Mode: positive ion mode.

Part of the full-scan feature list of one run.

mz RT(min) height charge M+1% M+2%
646.824 3.64 4.5e3 - - -
709.440 3.64 3.7e3 2 67 -
862.104 3.64 2.3e3 - - -
272.933 3.64 9.1e3 - - -
257.979 3.65 6.5e3 - - -
331.204 3.65 2.1e4 1 15 -
219.896 3.65 2.9e3 - - -
921.502 3.65 2.4e3 1 80 -
768.423 3.66 5.7e3 - - -
921.902 3.66 4.9e3 - - -
768.250 3.66 4.0e3 3 134 -
922.105 3.66 3.8e3 - - -
731.460 3.66 3.3e3 - - -
921.701 3.66 3.3e3 - - -
768.752 3.66 3.2e3 - - -
493.651 3.66 2.6e3 3 72 -
282.907 3.66 3.8e3 - - -
282.903 3.67 3.6e3 - - -
274.965 3.67 3.1e3 - - -
239.966 3.68 9.6e3 - - -
508.324 3.68 3.5e3 3 67 -
260.925 3.68 2.8e3 - - -
884.680 3.68 1.0e4 - - -
737.400 3.68 9.0e3 - - -
884.876 3.68 7.6e3 - - -
884.478 3.68 7.4e3 1 22 -
737.235 3.68 7.1e3 3 123 -
737.733 3.68 5.3e3 - - -
753.473 3.68 3.7e3 2 60 -
892.467 3.68 2.3e3 - - -
885.079 3.69 5.6e3 - - -
885.280 3.69 3.7e3 - - -
737.067 3.69 3.4e3 1 63 -
761.582 3.69 2.7e3 - - -
884.883 3.69 8.0e3 - - -
523.001 3.69 4.3e3 3 78 -
775.483 3.69 3.4e3 2 69 -
884.275 3.69 2.9e3 - - -
118.122 3.71 7.2e3 - - -
257.975 3.71 6.0e3 - - -
